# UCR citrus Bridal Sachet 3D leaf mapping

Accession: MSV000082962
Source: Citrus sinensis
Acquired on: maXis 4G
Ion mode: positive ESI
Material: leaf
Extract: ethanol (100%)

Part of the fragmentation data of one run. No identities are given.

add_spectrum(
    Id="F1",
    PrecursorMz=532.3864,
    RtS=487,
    mz_values=np.array([89.0549,121.0620,133.0820,147.0721,165.0910,209.1127,221.1440,233.1891,277.2127,278.2256,321.2429,322.9166,391.9135,403.2434,515.3592,515.4200,516.3623,532.3895]),
    intensity_values=np.array([13,22,27,5,22,6,10,15,26,7,5,5,5,9,51,8,6,100])
)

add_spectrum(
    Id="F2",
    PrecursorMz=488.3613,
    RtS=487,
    mz_values=np.array([87.0465,89.0562,121.0622,133.0879,135.1146,147.0780,159.1179,165.0895,209.1177,233.1910,259.1227,277.2183,298.7484,337.1713,359.2069,471.3334,472.3369,488.3636]),
    intensity_values=np.array([10,28,35,31,10,9,7,27,11,18,13,51,7,8,37,100,15,83])
)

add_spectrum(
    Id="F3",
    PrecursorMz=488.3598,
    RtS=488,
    mz_values=np.array([89.0544,121.0624,133.0826,144.0719,165.0879,209.1168,233.1937,234.1971,277.2179,293.8087,359.2093,360.2061,428.3277,441.0651,471.3340,472.3328,473.3375,488.3670]),
    intensity_values=np.array([34,18,15,6,11,11,11,7,33,6,20,7,6,7,100,21,8,95])
)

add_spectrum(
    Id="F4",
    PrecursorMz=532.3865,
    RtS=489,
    mz_values=np.array([87.0362,89.0567,121.0656,133.0821,147.0779,165.0917,177.1074,233.1900,277.2153,278.2180,315.1807,322.2463,403.2347,404.2366,515.3616,516.3654,517.3665,532.3889]),
    intensity_values=np.array([2,8,4,10,3,4,2,6,11,3,2,3,8,4,47,9,3,100])
)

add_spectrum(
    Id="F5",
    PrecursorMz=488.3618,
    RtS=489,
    mz_values=np.array([89.0565,121.0623,133.0822,165.0913,177.1114,211.1247,233.1949,254.1469,255.0181,277.2132,321.2393,344.9888,359.2094,470.2992,471.3337,472.2397,485.2809,488.3619]),
    intensity_values=np.array([21,11,19,24,14,7,20,7,9,15,7,8,21,6,100,8,6,96])
)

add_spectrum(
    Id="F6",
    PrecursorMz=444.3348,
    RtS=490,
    mz_values=np.array([89.0557,165.0891,177.1093,209.1283,233.1920,253.1490,277.2128,282.6900,315.1810,315.7255,316.1846,397.0161,398.7177,420.2291,427.3114,427.3591,428.3118,444.3360]),
    intensity_values=np.array([28,13,11,8,24,13,39,10,63,13,16,11,12,9,100,6,24,58])
)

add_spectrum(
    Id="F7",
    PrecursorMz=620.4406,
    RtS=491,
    mz_values=np.array([89.0555,121.0622,121.0934,123.0787,131.0711,133.0835,147.0783,165.0911,177.1076,209.1151,233.1894,271.1485,277.2185,278.2185,491.2834,603.4169,604.4151,620.4420]),
    intensity_values=np.array([12,7,2,3,3,14,4,4,6,4,17,2,14,5,3,20,8,100])
)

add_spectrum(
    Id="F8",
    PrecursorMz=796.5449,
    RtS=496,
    mz_values=np.array([87.0394,89.0560,131.0697,132.0773,133.0842,135.1097,165.0873,177.1139,193.1207,233.1923,259.2116,259.2893,265.1642,277.2161,278.2223,547.3625,779.5417,796.5488]),
    intensity_values=np.array([11,36,13,10,27,10,10,10,10,31,8,11,10,21,9,11,10,100])
)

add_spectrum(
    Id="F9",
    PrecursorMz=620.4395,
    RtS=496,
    mz_values=np.array([87.0362,89.0560,121.0611,133.0816,147.0803,149.0932,165.0893,177.1113,209.1187,233.1869,277.2194,278.2238,321.2492,469.0765,597.4857,603.4086,604.4102,620.4431]),
    intensity_values=np.array([4,15,4,11,5,4,5,6,5,11,10,4,5,2,3,25,5,100])
)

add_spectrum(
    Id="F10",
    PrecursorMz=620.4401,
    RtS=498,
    mz_values=np.array([89.0564,93.0664,121.0593,131.0661,133.0839,135.0783,147.0725,165.0914,177.1118,233.1927,265.1768,277.2179,278.2216,280.1620,317.8455,491.2938,603.4089,620.4426]),
    intensity_values=np.array([5,3,6,3,16,6,3,4,4,17,2,18,4,3,3,2,24,100])
)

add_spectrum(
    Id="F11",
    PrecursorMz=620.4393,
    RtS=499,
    mz_values=np.array([89.0561,103.0501,117.0691,123.0781,133.0828,150.0703,166.0956,175.1026,177.1109,233.1898,265.1759,277.2153,303.2355,491.2755,491.3072,603.4114,604.4133,620.4433]),
    intensity_values=np.array([10,3,3,2,14,5,4,3,5,7,2,11,2,4,3,26,7,100])
)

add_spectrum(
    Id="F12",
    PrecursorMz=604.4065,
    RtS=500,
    mz_values=np.array([89.0534,133.0848,150.1327,165.0903,205.1048,233.1948,234.1955,259.2179,277.2181,321.2431,358.9565,359.1961,403.2256,404.2132,491.2962,533.4250,559.3917,604.4089]),
    intensity_values=np.array([4,3,2,3,5,6,4,2,11,6,2,2,2,2,5,2,5,100])
)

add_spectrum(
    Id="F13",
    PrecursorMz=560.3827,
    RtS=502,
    mz_values=np.array([89.0549,117.0554,121.0584,133.0826,177.1098,233.1873,259.2050,277.2171,278.2195,415.8002,447.2577,496.9755,501.2313,515.3502,516.3689,532.3884,537.3515,560.3834]),
    intensity_values=np.array([5,4,3,5,12,9,6,13,6,3,12,4,4,4,4,4,3,100])
)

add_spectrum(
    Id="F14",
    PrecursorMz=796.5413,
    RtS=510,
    mz_values=np.array([87.0413,88.0442,89.0545,93.0647,117.0730,121.0642,133.0842,135.1151,165.0865,177.1051,233.1822,235.2044,239.1544,277.2113,337.8913,472.8029,779.5272,796.5485]),
    intensity_values=np.array([6,8,18,8,6,6,21,8,15,9,8,6,6,17,6,7,24,100])
)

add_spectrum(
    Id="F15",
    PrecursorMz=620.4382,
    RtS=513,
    mz_values=np.array([89.0554,121.0622,133.0844,165.0887,177.1113,209.1243,233.1885,234.1922,277.2178,278.2146,315.1865,321.2429,491.2852,560.3954,597.5075,603.4147,604.4136,620.4413]),
    intensity_values=np.array([8,8,11,5,7,3,5,7,20,3,3,3,2,3,2,20,7,100])
)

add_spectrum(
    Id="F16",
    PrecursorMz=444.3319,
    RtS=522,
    mz_values=np.array([81.0311,89.0557,121.0612,133.0836,165.0891,205.0051,210.1236,233.1931,277.2127,315.1798,316.1772,332.9033,367.7576,371.9890,427.2622,427.3073,428.2989,428.3299]),
    intensity_values=np.array([15,25,12,27,10,8,9,14,8,78,14,7,10,7,8,100,14,7])
)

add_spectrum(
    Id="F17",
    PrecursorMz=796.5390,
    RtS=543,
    mz_values=np.array([89.0550,90.0598,121.0587,133.0783,147.0733,149.0915,175.1033,177.1157,233.1925,234.1862,277.2138,311.1458,321.2471,560.3177,779.4773,779.5218,781.5468,796.5383]),
    intensity_values=np.array([22,4,3,9,4,4,5,7,5,5,18,3,5,4,5,10,4,100])
)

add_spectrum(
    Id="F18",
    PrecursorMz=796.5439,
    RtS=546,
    mz_values=np.array([87.0407,89.0550,117.0670,133.0820,145.0976,177.1120,193.1247,198.9563,233.1885,259.2348,277.2131,409.3122,425.8939,527.5566,555.8550,779.5161,781.5493,796.5433]),
    intensity_values=np.array([4,15,3,20,3,5,5,3,17,3,4,3,3,3,3,13,4,100])
)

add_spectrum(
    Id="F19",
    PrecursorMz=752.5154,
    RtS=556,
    mz_values=np.array([80.9470,89.0574,121.0628,133.0813,147.0765,163.1097,177.1093,178.1130,233.1883,234.1835,259.2116,265.1599,277.2160,299.1812,321.2437,657.6440,735.4996,752.5221]),
    intensity_values=np.array([7,18,17,28,10,13,15,7,47,9,15,6,43,12,11,8,9,100])
)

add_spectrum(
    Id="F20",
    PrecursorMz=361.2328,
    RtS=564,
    mz_values=np.array([275.0707,296.8766,321.1903]),
    intensity_values=np.array([43,67,100])
)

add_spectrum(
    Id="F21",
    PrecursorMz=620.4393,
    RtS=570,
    mz_values=np.array([89.0573,121.0612,133.0830,147.0759,149.0959,177.1077,178.1166,215.0860,221.1385,233.1898,234.1925,243.1170,265.1636,277.2247,491.2900,603.4108,604.4125,620.4417]),
    intensity_values=np.array([11,6,9,4,2,4,3,2,3,17,2,2,2,5,2,26,3,100])
)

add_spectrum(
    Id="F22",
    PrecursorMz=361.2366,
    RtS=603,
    mz_values=np.array([83.0836,88.0431,113.0549,184.8907,288.9189,291.0967,326.0689,340.9882,355.9204,359.1943,361.2320]),
    intensity_values=np.array([10,9,7,8,7,4,9,5,4,4,100])
)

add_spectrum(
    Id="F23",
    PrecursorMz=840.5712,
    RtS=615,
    mz_values=np.array([89.0559,119.0845,133.0855,135.1131,147.0515,147.0772,165.0918,177.1095,177.1352,234.1994,253.0672,277.2054,321.2437,441.2588,471.8910,605.2488,823.5390,840.5715]),
    intensity_values=np.array([38,7,17,6,9,11,7,10,7,7,8,13,14,6,7,7,10,100])
)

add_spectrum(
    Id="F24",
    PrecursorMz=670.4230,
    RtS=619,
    mz_values=np.array([89.0583,133.0822,149.0956,155.0686,219.0871,277.2246,292.8629,323.2453,331.1552,347.1714,419.2264,597.2639,612.8779,667.4099,667.4749,668.4736,668.6247,670.4232]),
    intensity_values=np.array([2,4,3,4,4,3,2,3,3,5,3,3,3,4,3,3,3,100])
)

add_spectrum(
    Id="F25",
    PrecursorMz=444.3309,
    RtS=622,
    mz_values=np.array([87.0407,89.0561,121.0632,122.0628,132.0616,147.0759,209.1125,227.1279,233.1910,234.1845,277.2197,306.8751,315.1816,316.1898,427.3038,428.3054,441.3253,444.3371]),
    intensity_values=np.array([11,21,22,13,9,12,18,12,19,21,22,10,52,20,100,21,11,51])
)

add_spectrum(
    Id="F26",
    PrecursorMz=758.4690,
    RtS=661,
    mz_values=np.array([97.0698,133.0750,155.0643,214.1170,234.2075,243.1048,267.1669,271.1552,311.2866,331.1763,419.2214,685.3787,687.3583,699.4357,700.3851,754.5189,755.5276,758.4701]),
    intensity_values=np.array([3,3,5,2,4,3,2,4,3,2,5,6,4,2,3,8,4,100])
)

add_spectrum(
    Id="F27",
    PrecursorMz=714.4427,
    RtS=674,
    mz_values=np.array([135.0967,157.0786,232.0858,243.1216,246.1010,279.2213,287.1376,311.2838,375.2041,463.2480,641.3461,655.4166,700.1691,710.3666,710.4897,711.4969,712.4899,714.4466]),
    intensity_values=np.array([2,2,3,3,2,3,3,2,2,3,6,2,3,3,4,9,3,100])
)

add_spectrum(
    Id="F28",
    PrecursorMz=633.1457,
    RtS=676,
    mz_values=np.array([191.0199,207.0547,209.9964,210.9998,224.0703,225.0458,226.0430,287.0059,299.0646,300.0618,355.0645,357.0641,371.0985,374.0935,391.7594,447.1085,625.3761,633.1442]),
    intensity_values=np.array([7,8,7,7,9,22,21,19,8,13,19,18,7,10,7,11,18,100])
)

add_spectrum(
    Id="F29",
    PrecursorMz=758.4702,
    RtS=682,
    mz_values=np.array([155.0605,171.0604,272.1552,278.2214,391.1969,419.2261,435.2249,463.2803,464.2567,479.2419,507.2772,523.2811,685.3664,685.4197,737.4853,754.5199,755.5195,758.4695]),
    intensity_values=np.array([3,6,3,4,6,4,5,4,5,5,6,5,7,7,4,5,4,100])
)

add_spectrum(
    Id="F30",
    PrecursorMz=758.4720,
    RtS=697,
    mz_values=np.array([177.1054,178.1220,202.0830,227.1283,233.9579,243.1327,271.1534,298.1882,315.1748,331.1689,347.1683,375.2016,375.2372,507.2723,523.2690,685.3925,754.5444,758.4720]),
    intensity_values=np.array([2,4,3,3,2,2,3,2,3,7,3,3,2,3,5,3,5,100])
)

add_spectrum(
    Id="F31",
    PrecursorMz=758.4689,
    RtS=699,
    mz_values=np.array([119.0466,133.0809,133.0980,199.0890,235.1915,243.1152,271.1497,331.1722,347.1652,377.1960,391.1974,507.2839,686.3865,737.5117,738.4879,754.5262,755.5129,758.4745]),
    intensity_values=np.array([3,3,3,2,3,3,2,5,4,2,3,2,3,3,2,5,4,100])
)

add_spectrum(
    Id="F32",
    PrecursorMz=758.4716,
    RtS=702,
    mz_values=np.array([117.0867,133.0793,175.1286,200.0932,243.1139,271.1559,331.1671,391.1986,419.2220,507.2899,551.2938,625.3985,685.3709,686.3828,737.4935,754.5038,755.5135,758.4711]),
    intensity_values=np.array([3,4,2,3,4,3,4,4,4,3,3,4,3,3,2,4,6,100])
)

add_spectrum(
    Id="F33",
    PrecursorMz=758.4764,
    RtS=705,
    mz_values=np.array([155.0705,166.1013,189.0860,199.0863,234.2026,271.1451,287.1411,391.1926,419.2215,435.2255,463.2561,523.2615,551.3055,741.6688,754.5260,755.5293,755.6594,758.4717]),
    intensity_values=np.array([5,3,3,2,3,2,4,3,3,3,2,5,2,2,7,5,2,100])
)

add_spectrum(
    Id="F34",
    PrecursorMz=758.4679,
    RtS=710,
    mz_values=np.array([89.0703,93.0584,171.0601,246.1023,315.1728,347.1682,375.2020,419.2270,420.2190,479.2452,507.2967,523.2761,685.3719,687.3907,754.5200,755.4233,755.5224,758.4713]),
    intensity_values=np.array([2,3,3,2,3,7,10,3,3,4,4,3,3,3,6,2,9,100])
)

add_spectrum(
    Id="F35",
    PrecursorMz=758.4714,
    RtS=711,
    mz_values=np.array([82.0685,89.0551,199.0930,216.0966,243.1145,271.1480,278.2216,287.1455,435.1960,507.2767,523.2802,625.3950,685.3482,685.3813,754.5298,755.4496,755.5167,758.4707]),
    intensity_values=np.array([2,3,5,2,2,2,2,2,2,2,2,2,2,2,4,2,5,100])
)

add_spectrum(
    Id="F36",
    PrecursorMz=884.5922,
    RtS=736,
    mz_values=np.array([89.0549,91.0703,133.0867,147.0756,231.1721,233.1893,234.1864,246.1030,259.2100,277.2186,278.2187,713.4396,714.4429,847.4369,867.5244,867.5725,882.6243,884.5845]),
    intensity_values=np.array([21,7,19,13,10,50,9,8,7,11,8,41,24,7,10,9,10,100])
)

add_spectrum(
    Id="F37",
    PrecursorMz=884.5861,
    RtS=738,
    mz_values=np.array([87.0390,89.0554,91.0487,93.0576,133.0835,211.1264,227.2020,233.1856,259.2033,277.2162,278.2188,493.3042,685.3901,713.4329,714.4292,714.4705,737.6691,884.5883]),
    intensity_values=np.array([11,33,5,5,11,5,5,10,11,22,6,5,6,18,6,10,6,100])
)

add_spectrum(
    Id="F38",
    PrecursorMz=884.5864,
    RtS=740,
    mz_values=np.array([87.0524,89.0551,91.0498,133.0801,140.0663,177.1074,223.1327,233.1891,277.2117,299.0670,305.2496,321.2477,589.0899,689.3558,713.4419,714.4515,882.5996,884.5882]),
    intensity_values=np.array([6,20,4,10,5,7,6,29,10,6,5,7,5,5,31,6,6,100])
)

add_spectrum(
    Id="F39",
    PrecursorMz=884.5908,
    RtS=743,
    mz_values=np.array([133.0820,147.0787,177.1062,193.1224,233.1818,234.1994,237.9805,262.1051,277.2178,344.7845,362.2427,713.4360,714.4572,715.4485,807.0312,867.5572,882.1277,884.5897]),
    intensity_values=np.array([21,5,7,5,11,5,5,5,14,6,5,28,11,7,5,6,5,100])
)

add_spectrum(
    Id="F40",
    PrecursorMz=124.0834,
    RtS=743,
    mz_values=np.array([84.0575,115.9597,124.0854]),
    intensity_values=np.array([9,4,100])
)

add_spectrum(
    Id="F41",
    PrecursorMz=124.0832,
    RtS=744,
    mz_values=np.array([123.9606,124.0840]),
    intensity_values=np.array([24,100])
)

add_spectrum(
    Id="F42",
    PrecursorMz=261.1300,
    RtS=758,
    mz_values=np.array([90.9724,215.1214,220.8681,243.8767,261.1316]),
    intensity_values=np.array([13,5,10,6,100])
)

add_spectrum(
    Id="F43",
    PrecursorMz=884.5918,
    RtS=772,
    mz_values=np.array([87.0410,89.0560,121.0605,133.0824,134.0844,147.0759,177.1079,233.1868,271.1505,277.2174,303.2375,713.4483,714.4457,715.4494,757.4707,867.5535,868.5711,884.5896]),
    intensity_values=np.array([13,16,14,16,10,10,13,39,9,10,10,100,51,14,9,20,9,83])
)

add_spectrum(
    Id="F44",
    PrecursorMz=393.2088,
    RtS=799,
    mz_values=np.array([85.9934,90.9706,222.9752,226.9528,226.9756,268.9949,274.1089,391.1872,391.2390,391.2934,393.2127]),
    intensity_values=np.array([4,3,4,5,4,5,4,17,4,4,100])
)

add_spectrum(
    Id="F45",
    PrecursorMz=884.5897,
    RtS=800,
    mz_values=np.array([89.0531,117.0873,121.0589,133.0849,233.1925,277.2102,278.2368,287.1532,321.2311,435.1860,456.3115,507.2785,552.0099,713.4433,714.4443,715.4437,758.8635,884.5928]),
    intensity_values=np.array([14,9,12,29,20,15,10,8,8,8,10,8,7,89,34,15,9,100])
)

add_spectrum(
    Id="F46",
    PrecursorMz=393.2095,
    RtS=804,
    mz_values=np.array([182.8958,252.8778,259.9484,307.1615,391.1613,391.1924,391.2303,393.2129]),
    intensity_values=np.array([8,6,7,9,6,17,9,100])
)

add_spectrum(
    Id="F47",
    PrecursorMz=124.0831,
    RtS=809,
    mz_values=np.array([123.0857,123.7304,123.9588,124.0826]),
    intensity_values=np.array([22,8,12,100])
)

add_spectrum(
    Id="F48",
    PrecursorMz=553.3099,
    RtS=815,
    mz_values=np.array([158.9599,184.9082,215.9918,226.9515,269.0255,327.1972,350.1569,386.1395,417.9370,419.2548,493.3033,538.3787,550.3147,550.6309,551.3117,551.4700,551.6314,553.3182]),
    intensity_values=np.array([8,5,5,4,5,3,3,3,4,4,5,5,4,13,47,3,12,100])
)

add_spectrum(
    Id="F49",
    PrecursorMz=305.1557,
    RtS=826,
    mz_values=np.array([303.1383,305.1563]),
    intensity_values=np.array([7,100])
)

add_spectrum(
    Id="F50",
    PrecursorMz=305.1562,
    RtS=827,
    mz_values=np.array([90.9803,303.1351,305.1563]),
    intensity_values=np.array([7,11,100])
)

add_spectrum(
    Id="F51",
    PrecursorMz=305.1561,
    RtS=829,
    mz_values=np.array([113.0446,247.0510,303.1384,303.1754,305.1537]),
    intensity_values=np.array([4,3,14,6,100])
)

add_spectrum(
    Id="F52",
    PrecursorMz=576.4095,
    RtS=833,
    mz_values=np.array([87.0392,89.0550,121.0613,133.0837,147.0779,163.1098,165.0886,177.1087,209.1141,233.1888,234.1926,277.2150,278.2187,447.2588,559.3816,560.3835,561.3896,576.4085]),
    intensity_values=np.array([2,14,8,13,4,1,6,5,2,14,2,13,2,4,29,5,1,100])
)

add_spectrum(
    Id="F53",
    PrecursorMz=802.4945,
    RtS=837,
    mz_values=np.array([127.0322,155.0699,215.0881,232.0956,234.1890,259.1160,287.1473,320.1501,331.1687,479.2488,551.3423,581.3571,669.4188,729.4025,781.5046,798.5446,799.5397,802.4974]),
    intensity_values=np.array([3,2,3,2,2,2,4,3,3,3,2,3,7,3,3,10,6,100])
)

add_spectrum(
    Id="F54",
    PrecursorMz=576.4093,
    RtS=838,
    mz_values=np.array([87.0393,89.0550,121.0601,133.0827,147.0774,165.0869,177.1096,209.1158,233.1882,234.1922,259.2037,277.2154,278.2173,321.2384,447.2539,559.3818,560.3871,576.4097]),
    intensity_values=np.array([2,11,6,12,3,5,5,4,16,3,2,13,3,2,4,29,6,100])
)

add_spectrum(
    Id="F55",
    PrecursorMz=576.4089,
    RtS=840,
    mz_values=np.array([89.0551,121.0614,131.0675,133.0829,147.0771,165.0883,177.1110,209.1146,221.1362,233.1889,234.1941,277.2153,278.2186,321.2369,447.2562,559.3822,560.3834,576.4097]),
    intensity_values=np.array([11,6,2,11,3,6,5,2,1,11,2,10,2,1,5,29,6,100])
)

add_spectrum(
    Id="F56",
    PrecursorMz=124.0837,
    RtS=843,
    mz_values=np.array([93.9528,105.9459,124.0835]),
    intensity_values=np.array([8,5,100])
)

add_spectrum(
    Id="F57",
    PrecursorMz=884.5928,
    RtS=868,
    mz_values=np.array([89.0548,119.0424,133.0828,147.0774,159.1124,184.8838,200.9533,226.9508,233.1869,234.1947,277.2173,278.2220,669.3806,713.4410,757.4439,758.4979,867.5624,884.5995]),
    intensity_values=np.array([17,5,6,9,8,5,6,19,15,6,28,12,8,20,9,6,11,100])
)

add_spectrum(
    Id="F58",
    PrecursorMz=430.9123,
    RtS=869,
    mz_values=np.array([89.0537,90.9573,90.9736,144.9761,158.9675,195.1246,226.9510,242.9377,252.8768,294.9362,329.0183,362.9270,367.7051,371.2323,395.2310,415.2621,421.2794,428.2306]),
    intensity_values=np.array([6,6,36,6,14,6,100,6,7,7,5,6,5,5,6,19,6,24])
)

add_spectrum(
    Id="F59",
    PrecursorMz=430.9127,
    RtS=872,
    mz_values=np.array([90.9712,117.0871,133.0814,158.9611,161.0171,226.9507,294.9365,295.9340,316.1837,362.9232,367.7085,369.4334,415.2520,416.2602,423.7589,428.2301,428.3362,428.7279]),
    intensity_values=np.array([48,5,10,25,7,100,6,7,6,11,10,6,28,16,6,19,6,11])
)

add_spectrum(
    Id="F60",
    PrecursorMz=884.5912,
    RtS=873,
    mz_values=np.array([87.0376,89.0378,89.0550,121.0605,133.0484,133.0830,135.0744,135.1138,165.0888,177.1004,209.1189,226.9516,233.1875,277.2152,714.4427,867.5761,868.5660,884.5931]),
    intensity_values=np.array([7,3,10,6,3,19,3,5,5,4,4,8,9,8,4,3,4,100])
)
